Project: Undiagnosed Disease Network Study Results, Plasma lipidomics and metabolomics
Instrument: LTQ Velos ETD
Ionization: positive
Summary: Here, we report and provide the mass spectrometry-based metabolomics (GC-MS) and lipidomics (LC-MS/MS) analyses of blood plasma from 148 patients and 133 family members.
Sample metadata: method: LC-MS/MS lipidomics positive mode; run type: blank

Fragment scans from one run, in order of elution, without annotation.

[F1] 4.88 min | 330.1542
m/z | 相対強度 (%)
121.957 | 3
147.126 | 3
186.078 | 28
207.198 | 100
213.219 | 7
222.181 | 3
244.850 | 11
252.157 | 6
258.138 | 6
268.278 | 87
269.319 | 16
272.218 | 11
273.280 | 3
285.218 | 6
295.050 | 6
303.371 | 5
312.283 | 14
313.291 | 35

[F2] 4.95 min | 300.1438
m/z | 相対強度 (%)
139.061 | 12
168.192 | 7
180.916 | 10
183.084 | 9
193.128 | 7
201.995 | 10
205.186 | 8
232.160 | 12
239.975 | 13
258.085 | 15
258.753 | 8
264.208 | 14
265.124 | 16
266.038 | 10
270.767 | 8
282.136 | 50
283.133 | 100
283.996 | 15

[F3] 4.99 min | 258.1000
m/z | 相対強度 (%)
71.084 | 6
84.998 | 6
86.116 | 11
98.027 | 3
146.135 | 3
153.173 | 10
166.152 | 6
183.140 | 6
194.235 | 6
197.104 | 3
198.211 | 14
198.989 | 3
202.229 | 4
216.061 | 3
216.921 | 2
222.840 | 13
240.139 | 27
241.176 | 100

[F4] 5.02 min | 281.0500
m/z | 相対強度 (%)
123.094 | 8
139.113 | 5
150.144 | 7
151.103 | 10
153.110 | 6
193.141 | 5
204.880 | 15
206.183 | 27
207.001 | 55
221.061 | 13
223.073 | 7
225.025 | 5
235.233 | 12
237.047 | 4
238.948 | 10
245.155 | 18
263.088 | 100
264.220 | 8

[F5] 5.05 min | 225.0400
m/z | 相対強度 (%)
93.069 | 2
105.033 | 4
124.087 | 3
125.071 | 6
164.929 | 5
165.055 | 8
165.092 | 2
166.957 | 21
167.079 | 2
184.970 | 2
207.101 | 3
207.150 | 3
208.033 | 3
209.029 | 100
211.008 | 16
218.259 | 2
225.037 | 1

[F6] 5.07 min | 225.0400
m/z | 相対強度 (%)
83.100 | 3
99.123 | 3
100.109 | 2
121.044 | 3
124.082 | 6
125.153 | 3
155.155 | 2
161.172 | 2
165.048 | 7
165.928 | 4
178.922 | 2
183.164 | 3
189.193 | 3
197.084 | 5
207.007 | 30
208.058 | 9
208.960 | 100
211.061 | 16

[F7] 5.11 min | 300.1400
m/z | 相対強度 (%)
97.105 | 5
136.986 | 3
139.031 | 7
168.169 | 8
169.038 | 8
183.187 | 6
211.253 | 11
222.171 | 8
226.082 | 8
240.005 | 9
241.950 | 14
255.310 | 8
265.262 | 8
271.900 | 14
282.347 | 70
283.287 | 100
284.189 | 29
285.165 | 4

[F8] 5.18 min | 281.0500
m/z | 相対強度 (%)
123.109 | 7
133.023 | 7
149.113 | 7
150.003 | 8
150.927 | 15
167.100 | 9
183.080 | 8
205.130 | 19
206.229 | 30
207.111 | 44
221.238 | 25
223.199 | 12
235.232 | 17
245.149 | 33
253.309 | 6
262.208 | 14
263.205 | 100
264.194 | 8

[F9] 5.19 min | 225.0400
m/z | 相対強度 (%)
96.102 | 2
105.033 | 4
124.087 | 2
135.993 | 1
137.096 | 3
141.158 | 2
143.847 | 2
147.042 | 2
164.929 | 3
165.055 | 3
165.091 | 3
166.957 | 13
207.100 | 2
207.138 | 2
207.147 | 2
208.033 | 2
209.029 | 100
211.008 | 18

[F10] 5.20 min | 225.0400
m/z | 相対強度 (%)
83.104 | 1
124.133 | 2
125.042 | 1
165.058 | 2
166.119 | 1
167.119 | 2
179.160 | 2
189.165 | 4
197.143 | 4
207.075 | 30
208.975 | 100
210.993 | 12

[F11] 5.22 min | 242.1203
m/z | 相対強度 (%)
88.112 | 26
98.043 | 26
102.041 | 10
113.122 | 10
128.134 | 13
155.177 | 9
167.996 | 17
182.228 | 52
183.190 | 27
195.115 | 12
200.086 | 19
207.072 | 17
210.793 | 10
214.183 | 10
221.103 | 9
223.198 | 9
225.214 | 100
233.861 | 12

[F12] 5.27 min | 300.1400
m/z | 相対強度 (%)
145.011 | 4
161.059 | 3
168.093 | 4
187.166 | 4
200.139 | 4
214.774 | 12
217.896 | 4
225.081 | 13
226.180 | 4
240.789 | 30
248.132 | 4
265.230 | 5
272.157 | 6
282.246 | 46
283.187 | 49
284.059 | 100
284.772 | 6
290.807 | 9

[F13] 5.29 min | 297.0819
m/z | 相対強度 (%)
209.161 | 2
223.048 | 1
233.169 | 1
237.001 | 1
251.186 | 2
261.158 | 2
279.117 | 18
280.967 | 100

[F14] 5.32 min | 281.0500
m/z | 相対強度 (%)
123.133 | 13
137.073 | 7
149.113 | 17
151.025 | 8
153.005 | 12
193.170 | 7
195.199 | 7
206.059 | 36
207.091 | 100
218.227 | 8
221.174 | 21
235.161 | 20
239.266 | 11
245.251 | 24
246.203 | 7
253.099 | 10
263.254 | 83
264.174 | 13

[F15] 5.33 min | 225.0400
m/z | 相対強度 (%)
125.072 | 5
152.815 | 2
165.053 | 3
166.957 | 16
176.972 | 2
191.161 | 3
208.096 | 3
209.029 | 100
211.008 | 18

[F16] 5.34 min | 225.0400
m/z | 相対強度 (%)
113.057 | 2
124.100 | 6
137.033 | 1
141.126 | 2
151.059 | 4
164.943 | 5
166.109 | 2
167.147 | 3
179.112 | 3
183.060 | 1
189.069 | 6
197.092 | 6
202.039 | 1
207.169 | 25
208.067 | 6
208.976 | 100
209.835 | 4
211.022 | 16

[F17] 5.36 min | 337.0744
m/z | 相対強度 (%)
109.099 | 6
123.125 | 11
157.202 | 6
163.058 | 9
165.115 | 6
181.130 | 8
191.022 | 7
203.932 | 6
263.111 | 6
277.302 | 10
278.117 | 6
279.064 | 12
295.194 | 10
301.020 | 19
318.270 | 18
319.296 | 100
320.153 | 9
320.978 | 9

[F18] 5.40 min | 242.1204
m/z | 相対強度 (%)
98.931 | 11
123.844 | 17
128.039 | 8
138.053 | 13
139.050 | 8
143.071 | 15
151.168 | 10
159.106 | 10
169.215 | 31
178.122 | 11
183.196 | 14
195.941 | 13
197.171 | 11
200.103 | 38
207.222 | 9
210.163 | 8
224.218 | 100
225.202 | 19

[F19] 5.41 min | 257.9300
m/z | 相対強度 (%)
112.986 | 8
134.923 | 9
137.101 | 8
155.186 | 15
158.062 | 13
173.148 | 24
190.079 | 9
197.208 | 8
198.082 | 8
199.126 | 12
202.247 | 11
211.221 | 8
214.194 | 26
215.214 | 26
217.081 | 19
239.152 | 24
240.127 | 67
241.078 | 100

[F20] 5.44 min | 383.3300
m/z | 相対強度 (%)
157.111 | 14
163.116 | 6
177.165 | 8
193.199 | 5
211.098 | 10
215.236 | 5
247.279 | 10
253.217 | 10
257.101 | 10
284.908 | 11
309.320 | 6
323.085 | 26
325.249 | 5
327.207 | 5
337.308 | 7
347.336 | 10
365.174 | 100
366.232 | 12

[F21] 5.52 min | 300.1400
m/z | 相対強度 (%)
94.096 | 6
100.997 | 10
113.020 | 9
123.927 | 7
125.016 | 6
156.182 | 10
159.089 | 7
168.201 | 15
185.062 | 7
224.228 | 12
240.188 | 16
254.263 | 18
255.215 | 15
256.126 | 9
264.000 | 12
282.107 | 52
283.154 | 100
283.994 | 8

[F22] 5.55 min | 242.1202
m/z | 相対強度 (%)
94.970 | 19
130.029 | 32
136.028 | 13
140.000 | 14
142.075 | 18
158.006 | 31
164.087 | 13
170.140 | 17
182.020 | 100
182.915 | 14
184.030 | 12
193.102 | 11
198.043 | 15
199.985 | 26
214.137 | 35
215.215 | 19
224.111 | 76
224.995 | 91

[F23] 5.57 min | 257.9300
m/z | 相対強度 (%)
99.121 | 6
137.143 | 4
145.031 | 5
161.120 | 5
186.117 | 10
196.869 | 16
201.148 | 12
209.110 | 11
211.131 | 5
213.123 | 6
216.086 | 13
218.229 | 7
223.188 | 16
228.962 | 5
239.303 | 26
240.214 | 72
241.187 | 100
243.076 | 7

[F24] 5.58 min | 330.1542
m/z | 相対強度 (%)
145.104 | 8
165.113 | 1
186.058 | 12
207.124 | 1
258.097 | 1
268.263 | 3
269.267 | 1
330.155 | 100

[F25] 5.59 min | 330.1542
m/z | 相対強度 (%)
132.822 | 4
145.062 | 4
186.099 | 21
207.084 | 100
213.104 | 3
245.070 | 12
255.271 | 3
258.152 | 3
267.326 | 5
268.325 | 52
270.264 | 7
271.200 | 4
272.141 | 7
283.686 | 4
294.950 | 7
312.272 | 20
313.257 | 35
320.706 | 3

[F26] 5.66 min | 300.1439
m/z | 相対強度 (%)
112.105 | 6
124.963 | 6
140.085 | 15
149.006 | 7
168.055 | 9
177.097 | 6
194.178 | 7
199.093 | 9
214.816 | 9
216.135 | 7
240.005 | 12
241.102 | 11
254.214 | 16
258.045 | 16
264.198 | 13
265.131 | 14
282.162 | 94
283.124 | 100

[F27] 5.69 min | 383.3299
m/z | 相対強度 (%)
157.049 | 11
163.124 | 6
171.163 | 6
197.198 | 8
247.274 | 8
253.280 | 9
255.065 | 6
257.110 | 6
271.286 | 8
285.166 | 9
303.337 | 6
321.167 | 8
323.102 | 23
325.197 | 10
327.203 | 6
337.362 | 7
347.327 | 7
365.188 | 100

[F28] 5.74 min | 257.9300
m/z | 相対強度 (%)
123.102 | 4
137.043 | 6
141.160 | 6
145.915 | 7
154.993 | 5
161.044 | 9
168.179 | 12
184.173 | 12
197.011 | 5
198.145 | 15
199.041 | 6
214.947 | 5
216.152 | 22
217.763 | 6
222.742 | 12
238.981 | 11
240.192 | 41
241.130 | 100

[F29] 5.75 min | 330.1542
m/z | 相対強度 (%)
124.087 | 1
145.104 | 8
165.113 | 1
186.058 | 12
207.124 | 1
258.097 | 1
268.263 | 3
269.267 | 1
330.155 | 100

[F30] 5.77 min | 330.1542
m/z | 相対強度 (%)
145.020 | 10
165.109 | 5
173.157 | 4
186.120 | 23
195.930 | 4
206.150 | 7
207.086 | 100
231.091 | 4
254.186 | 4
258.296 | 4
268.202 | 68
269.289 | 42
270.172 | 10
272.262 | 15
285.123 | 6
295.130 | 8
312.108 | 21
313.193 | 38

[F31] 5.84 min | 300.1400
m/z | 相対強度 (%)
122.970 | 10
129.006 | 15
168.031 | 32
169.096 | 9
180.837 | 12
198.038 | 14
200.026 | 9
210.086 | 22
212.136 | 29
222.984 | 17
240.141 | 38
243.228 | 10
252.095 | 8
265.170 | 19
268.087 | 8
269.251 | 11
282.328 | 58
283.294 | 100

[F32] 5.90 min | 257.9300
m/z | 相対強度 (%)
126.128 | 21
138.054 | 19
139.133 | 16
149.094 | 12
154.987 | 10
161.053 | 9
178.103 | 13
184.176 | 11
197.211 | 8
199.191 | 18
200.165 | 26
210.172 | 29
215.039 | 24
216.163 | 28
223.152 | 15
239.233 | 28
240.269 | 100
241.152 | 84

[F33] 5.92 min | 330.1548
m/z | 相対強度 (%)
145.181 | 15
165.075 | 7
169.218 | 5
186.019 | 20
207.253 | 100
234.848 | 6
254.161 | 7
256.099 | 5
268.279 | 69
269.209 | 31
270.096 | 8
270.981 | 6
272.181 | 14
285.156 | 8
288.290 | 5
295.091 | 6
312.239 | 31
313.184 | 23

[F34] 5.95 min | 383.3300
m/z | 相対強度 (%)
123.089 | 5
145.108 | 7
157.018 | 10
163.158 | 10
175.021 | 6
184.942 | 5
213.184 | 7
247.223 | 14
253.145 | 10
283.158 | 6
285.003 | 9
295.160 | 6
299.207 | 5
323.107 | 25
325.200 | 6
347.291 | 6
365.268 | 100
366.316 | 9

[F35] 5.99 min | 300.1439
m/z | 相対強度 (%)
132.099 | 7
142.047 | 7
159.050 | 21
167.985 | 22
209.181 | 8
215.055 | 43
218.149 | 15
226.254 | 30
228.208 | 8
240.064 | 12
241.044 | 30
242.119 | 12
248.973 | 10
256.262 | 9
267.168 | 12
282.209 | 76
283.291 | 100
284.009 | 20

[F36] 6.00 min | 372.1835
m/z | 相対強度 (%)
186.058 | 1
312.836 | 1
329.839 | 2
330.846 | 3
347.849 | 1
372.184 | 100

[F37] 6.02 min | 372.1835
m/z | 相対強度 (%)
129.072 | 4
147.040 | 4
185.972 | 3
240.117 | 5
249.073 | 7
268.299 | 5
284.352 | 5
286.747 | 10
309.862 | 3
312.928 | 6
313.841 | 5
326.128 | 4
329.751 | 21
337.263 | 6
354.358 | 21
355.116 | 30
356.047 | 100
356.841 | 8

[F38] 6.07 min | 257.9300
m/z | 相対強度 (%)
137.021 | 11
138.073 | 12
143.022 | 17
168.039 | 25
169.033 | 6
170.136 | 6
182.973 | 13
186.021 | 6
198.096 | 18
199.106 | 7
200.095 | 8
212.117 | 8
214.181 | 6
223.198 | 11
230.110 | 11
239.188 | 32
240.123 | 85
241.016 | 100

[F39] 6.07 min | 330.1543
m/z | 相対強度 (%)
124.087 | 1
145.104 | 7
186.058 | 12
207.124 | 1
258.098 | 1
268.263 | 4
269.267 | 1
330.155 | 100

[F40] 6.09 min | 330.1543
m/z | 相対強度 (%)
121.059 | 6
124.093 | 7
145.104 | 5
166.188 | 5
168.979 | 5
186.073 | 32
186.997 | 5
207.102 | 100
253.289 | 6
267.081 | 6
270.302 | 10
271.086 | 5
272.287 | 33
283.748 | 6
285.059 | 12
295.109 | 6
312.183 | 24
313.207 | 34

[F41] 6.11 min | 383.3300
m/z | 相対強度 (%)
123.052 | 8
136.971 | 6
157.020 | 8
162.927 | 6
197.048 | 6
225.162 | 6
247.245 | 8
267.115 | 6
271.180 | 8
285.038 | 9
295.215 | 10
307.322 | 6
323.229 | 19
327.017 | 6
337.332 | 8
347.308 | 10
365.239 | 100
366.247 | 16

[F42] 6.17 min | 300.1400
m/z | 相対強度 (%)
112.020 | 8
122.083 | 10
129.031 | 7
159.064 | 10
167.974 | 36
181.079 | 9
210.183 | 15
212.193 | 6
214.123 | 15
240.020 | 12
240.819 | 8
245.085 | 8
254.181 | 10
256.301 | 8
264.264 | 7
282.206 | 71
283.230 | 89
284.067 | 100

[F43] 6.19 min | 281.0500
m/z | 相対強度 (%)
99.060 | 5
111.110 | 10
122.997 | 17
149.078 | 15
149.969 | 15
193.109 | 8
205.102 | 5
206.033 | 41
207.104 | 92
209.124 | 7
221.088 | 16
223.116 | 13
235.157 | 13
237.177 | 5
245.288 | 10
249.132 | 8
263.099 | 100
266.994 | 20

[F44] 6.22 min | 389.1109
m/z | 相対強度 (%)
107.947 | 6
188.984 | 9
213.114 | 8
245.146 | 9
255.290 | 8
264.194 | 6
269.104 | 6
271.994 | 6
300.310 | 6
305.141 | 7
311.198 | 6
328.660 | 13
331.343 | 6
335.249 | 7
345.131 | 6
353.203 | 22
371.109 | 100
372.204 | 48

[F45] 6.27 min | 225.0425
m/z | 相対強度 (%)
105.033 | 4
118.955 | 3
119.051 | 2
125.071 | 5
147.044 | 3
156.159 | 3
165.053 | 5
165.090 | 3
166.957 | 13
209.029 | 100
211.008 | 15

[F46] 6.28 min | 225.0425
m/z | 相対強度 (%)
111.130 | 1
114.103 | 3
115.115 | 2
123.125 | 4
123.985 | 2
125.133 | 1
147.126 | 2
163.050 | 2
165.028 | 11
169.215 | 1
180.953 | 2
183.136 | 5
197.207 | 4
205.239 | 2
207.161 | 28
208.137 | 4
208.970 | 100
210.919 | 19

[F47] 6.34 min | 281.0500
m/z | 相対強度 (%)
104.967 | 6
109.125 | 13
137.058 | 7
151.180 | 8
153.079 | 16
161.188 | 9
175.122 | 9
193.115 | 12
195.194 | 7
205.177 | 11
206.101 | 56
207.077 | 58
220.082 | 5
221.233 | 25
229.226 | 6
263.209 | 100
265.264 | 6
267.172 | 16

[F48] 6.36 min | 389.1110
m/z | 相対強度 (%)
183.040 | 7
246.249 | 6
265.133 | 10
284.049 | 7
287.010 | 7
297.041 | 11
303.951 | 8
305.181 | 9
319.107 | 7
327.201 | 18
329.040 | 18
340.832 | 7
345.268 | 7
361.231 | 8
370.057 | 10
371.263 | 100
372.179 | 45
389.106 | 21

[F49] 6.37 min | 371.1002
m/z | 相対強度 (%)
91.057 | 2
149.045 | 5
223.066 | 1
266.999 | 57
268.978 | 4
281.051 | 10
285.009 | 100
299.062 | 8
339.038 | 3
355.070 | 91

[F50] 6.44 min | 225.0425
m/z | 相対強度 (%)
114.926 | 3
124.087 | 4
125.071 | 3
166.957 | 9
174.878 | 3
190.994 | 6
209.029 | 100
211.008 | 22

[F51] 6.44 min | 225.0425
m/z | 相対強度 (%)
97.017 | 1
137.047 | 1
147.052 | 3
151.110 | 3
164.977 | 2
179.178 | 1
183.106 | 5
195.052 | 2
207.184 | 17
208.951 | 100
210.975 | 14

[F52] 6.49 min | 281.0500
m/z | 相対強度 (%)
123.034 | 9
148.948 | 7
150.048 | 10
150.986 | 22
165.139 | 13
205.131 | 19
206.072 | 42
207.104 | 59
220.048 | 8
222.176 | 7
222.909 | 10
245.306 | 11
249.006 | 10
253.257 | 11
254.180 | 7
263.211 | 100
264.175 | 14
265.148 | 9

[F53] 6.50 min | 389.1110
m/z | 相対強度 (%)
147.043 | 17
187.086 | 14
195.143 | 15
263.302 | 19
266.279 | 12
277.242 | 23
297.043 | 25
304.024 | 11
305.044 | 17
306.984 | 9
309.185 | 10
328.970 | 19
341.109 | 12
347.319 | 11
353.141 | 16
371.212 | 100
372.315 | 91
380.694 | 17

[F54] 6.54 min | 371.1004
m/z | 相対強度 (%)
149.044 | 5
266.999 | 61
268.263 | 12
268.979 | 4
281.050 | 10
285.010 | 100
299.063 | 6
355.070 | 94

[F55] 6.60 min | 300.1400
m/z | 相対強度 (%)
136.100 | 13
139.085 | 19
140.085 | 22
167.174 | 18
168.004 | 17
195.009 | 10
201.155 | 15
215.076 | 9
226.155 | 12
230.261 | 13
235.107 | 12
237.276 | 19
240.189 | 17
254.120 | 11
282.205 | 77
283.185 | 100
284.054 | 27
291.355 | 27

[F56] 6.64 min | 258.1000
m/z | 相対強度 (%)
116.008 | 5
128.040 | 4
137.122 | 6
139.028 | 3
158.158 | 3
165.918 | 7
176.109 | 6
184.009 | 3
186.920 | 3
198.116 | 8
201.969 | 7
216.944 | 5
223.103 | 10
230.247 | 5
231.127 | 3
232.842 | 5
240.175 | 41
241.174 | 100

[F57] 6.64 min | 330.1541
m/z | 相対強度 (%)
124.087 | 1
145.104 | 7
165.114 | 1
186.058 | 12
207.124 | 1
258.097 | 1
268.263 | 5
269.267 | 2
330.156 | 100

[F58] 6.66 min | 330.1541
m/z | 相対強度 (%)
167.052 | 5
169.110 | 6
186.004 | 17
187.173 | 6
207.100 | 77
211.082 | 4
244.991 | 5
253.142 | 6
257.933 | 7
268.247 | 100
269.294 | 43
270.315 | 9
271.208 | 7
272.294 | 17
295.204 | 7
311.381 | 10
312.381 | 23
313.306 | 34

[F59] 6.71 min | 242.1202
m/z | 相対強度 (%)
80.985 | 9
121.080 | 15
156.115 | 5
163.130 | 9
169.083 | 11
169.960 | 12
172.063 | 5
182.102 | 47
186.072 | 9
196.033 | 22
197.177 | 9
198.045 | 6
198.793 | 4
200.054 | 26
200.984 | 20
207.165 | 4
224.203 | 100
225.166 | 31

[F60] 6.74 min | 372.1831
m/z | 相対強度 (%)
126.020 | 4
260.262 | 12
282.170 | 4
287.086 | 6
296.136 | 4
300.224 | 6
309.195 | 4
311.990 | 5
312.919 | 4
314.060 | 5
326.281 | 8
328.078 | 6
329.819 | 11
350.131 | 5
354.404 | 26
355.188 | 47
356.099 | 100
356.887 | 9
